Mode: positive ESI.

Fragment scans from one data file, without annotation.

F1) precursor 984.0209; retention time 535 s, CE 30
[69.0706,2.9]
[71.0862,2.6]
[83.0861,2.7]
[95.0861,4.4]
[97.1016,2.6]
[109.1015,2.5]
[256.2635,10.0]
[266.2843,20.6]
[480.5141,100.0]
[504.5140,63.1]

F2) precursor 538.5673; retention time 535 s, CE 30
[59.0611,100.0]
[148.0519,1.7]
[209.2055,3.6]
[221.8391,1.7]
[225.1879,1.9]
[536.5995,1.8]

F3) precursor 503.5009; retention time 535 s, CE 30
[57.0707,8.9]
[67.0550,7.0]
[69.0706,5.3]
[81.0706,14.3]
[95.0863,9.7]
[97.1016,5.9]
[109.1019,10.2]
[264.2697,10.8]
[265.2726,12.3]
[503.5008,100.0]

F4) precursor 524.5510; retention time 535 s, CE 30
[50.0762,32.8]
[67.0631,32.8]
[98.0115,36.1]
[225.1871,35.1]
[271.9702,39.9]
[319.3575,37.7]
[323.7922,37.7]
[480.5148,100.0]
[500.5718,35.1]

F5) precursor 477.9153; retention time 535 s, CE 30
[57.0392,88.7]
[68.9783,82.8]
[107.0855,98.6]
[134.0399,82.0]
[260.9113,87.4]
[320.7827,100.0]
[397.4438,92.4]

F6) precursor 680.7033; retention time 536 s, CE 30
[59.0611,19.9]
[88.1128,13.8]
[309.3268,30.5]
[310.3103,100.0]
[327.3374,15.3]
[383.1404,17.2]
[439.2033,15.6]
[495.2658,33.3]
[593.5984,80.1]
[663.4535,40.4]

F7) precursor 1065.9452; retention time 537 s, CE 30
[226.0996,1.8]
[250.0629,3.3]
[282.1619,3.2]
[306.1253,18.5]
[362.1880,34.8]
[418.2507,43.0]
[474.3134,81.9]
[480.5146,4.0]
[530.3762,33.3]
[586.4388,100.0]

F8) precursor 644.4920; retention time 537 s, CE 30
[59.0611,100.0]
[644.4910,2.4]

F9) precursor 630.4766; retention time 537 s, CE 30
[57.0706,5.8]
[306.1252,17.7]
[362.1874,33.6]
[418.2505,37.1]
[474.3130,74.7]
[530.3757,26.7]
[577.3231,6.4]
[586.4383,100.0]
[595.3292,4.3]
[630.4742,9.5]

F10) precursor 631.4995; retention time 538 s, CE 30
[57.0706,6.5]
[306.1252,18.8]
[362.1878,33.2]
[418.2505,37.0]
[474.3133,89.2]
[475.3167,8.9]
[530.3760,32.9]
[531.3790,5.1]
[586.4386,100.0]
[587.4422,15.8]

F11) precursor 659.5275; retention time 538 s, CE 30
[57.0705,4.6]
[74.0971,88.5]
[306.1249,12.8]
[362.1882,22.8]
[418.2506,31.4]
[474.3133,75.7]
[530.3758,33.3]
[586.4389,100.0]
[606.3552,9.0]
[624.3631,5.8]

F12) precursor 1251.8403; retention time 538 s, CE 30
[111.0525,4.8]
[131.9830,4.0]
[163.1051,4.2]
[253.7574,4.0]
[256.1989,4.5]
[387.3243,4.5]
[432.0209,4.0]
[613.7036,4.3]
[1251.8405,100.0]

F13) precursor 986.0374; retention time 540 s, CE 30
[69.0706,2.8]
[71.0862,3.0]
[83.0861,2.5]
[85.1017,1.8]
[97.1017,2.1]
[256.2634,9.1]
[268.2999,17.3]
[480.5140,100.0]
[480.5458,1.3]
[506.5298,65.3]

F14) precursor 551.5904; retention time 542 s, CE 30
[55.0549,3.9]
[57.0707,7.7]
[69.0705,4.1]
[71.0863,6.5]
[268.2999,26.5]
[327.0781,4.4]
[383.1409,4.9]
[439.2046,3.5]
[495.2654,12.3]
[506.5298,100.0]

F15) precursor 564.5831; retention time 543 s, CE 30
[59.0612,100.0]

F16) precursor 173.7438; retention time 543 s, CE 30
[73.0376,25.3]
[108.9105,26.7]
[119.9012,25.5]
[132.0811,100.0]
[144.0837,23.7]

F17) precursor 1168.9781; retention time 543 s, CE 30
[83.0862,4.3]
[268.2999,27.6]
[327.0780,13.3]
[383.1406,22.4]
[439.2036,27.9]
[495.2666,45.6]
[506.5301,100.0]
[551.3293,21.1]
[607.3920,15.2]
[663.4544,49.8]

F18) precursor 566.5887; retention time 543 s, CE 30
[59.0612,100.0]
[60.0582,3.8]
[60.0645,12.1]
[60.0816,10.9]
[268.3005,2.4]
[269.3043,2.2]
[310.3106,1.9]
[311.3150,2.1]
[506.5309,1.7]
[507.5337,14.8]

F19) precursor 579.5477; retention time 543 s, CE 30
[59.0611,100.0]
[70.9533,3.1]
[128.0813,3.0]
[132.9331,3.0]
[228.0715,3.3]
[258.8607,3.2]
[346.7125,3.6]
[441.8788,3.3]
[540.3827,3.3]
[560.8340,4.3]

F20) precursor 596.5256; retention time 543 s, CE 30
[59.0611,100.0]
[165.0545,8.3]
[193.1220,15.6]
[221.1167,7.8]
[281.2943,7.7]
[282.2788,35.4]
[299.3056,6.8]
[519.4766,9.1]
[537.5341,12.2]
[547.4725,25.2]

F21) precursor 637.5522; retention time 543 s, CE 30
[59.0611,100.0]
[81.9741,2.3]
[83.9984,2.9]
[310.3106,7.2]
[364.2542,3.2]
[593.5967,6.8]

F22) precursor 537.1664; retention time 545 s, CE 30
[73.0474,15.5]
[91.0579,26.7]
[167.0555,55.3]
[281.2949,21.8]
[282.2790,92.7]
[299.0615,76.9]
[300.0618,100.0]
[345.9761,18.6]
[416.0361,21.5]
[504.1082,40.3]

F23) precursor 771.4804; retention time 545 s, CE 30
[59.0612,100.0]
[119.0862,1.0]

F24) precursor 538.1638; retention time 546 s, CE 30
[91.0579,17.6]
[167.0554,30.6]
[281.2953,28.7]
[282.2793,100.0]
[283.2820,25.4]
[299.0616,42.8]
[299.3054,15.1]
[300.0617,27.0]
[301.0587,58.2]
[505.1056,24.3]

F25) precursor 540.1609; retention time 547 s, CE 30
[68.9608,31.7]
[89.0604,32.1]
[91.0580,45.3]
[167.0553,36.1]
[283.2836,57.9]
[300.0621,36.9]
[301.0589,100.0]
[302.0594,39.6]
[327.2020,42.9]
[507.1063,48.2]

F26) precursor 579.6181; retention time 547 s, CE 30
[54.0367,3.4]
[57.0707,10.1]
[74.0972,100.0]
[83.0862,4.0]
[87.9588,3.6]
[114.9420,3.5]
[231.1996,3.5]
[268.2997,15.7]
[506.5300,51.4]
[560.2433,4.2]

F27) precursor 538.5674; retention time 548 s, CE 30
[59.0611,100.0]
[159.1239,4.8]
[176.1483,5.0]
[281.2952,12.8]
[282.2791,46.0]
[282.2977,11.5]
[283.2823,52.3]
[299.3067,6.5]
[300.3090,6.1]
[301.0616,5.2]

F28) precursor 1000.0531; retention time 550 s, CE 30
[71.0862,2.8]
[83.0862,2.7]
[85.1018,1.7]
[88.0763,1.4]
[95.0860,1.0]
[97.1014,1.9]
[256.2636,9.3]
[268.2999,18.8]
[494.5297,100.0]
[506.5297,60.9]

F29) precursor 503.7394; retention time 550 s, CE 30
[51.9546,34.5]
[78.0114,46.1]
[80.9453,39.2]
[81.0704,64.5]
[95.0860,84.8]
[109.1016,62.1]
[209.2060,86.5]
[264.2687,70.4]
[265.2713,100.0]

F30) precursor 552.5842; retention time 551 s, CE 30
[59.0611,100.0]
[200.9444,6.2]
[209.2015,12.0]
[209.2112,8.2]
[210.1670,6.6]
[327.0780,7.1]
[328.0818,12.0]
[384.1446,14.9]
[440.2069,9.8]
[496.2702,27.8]
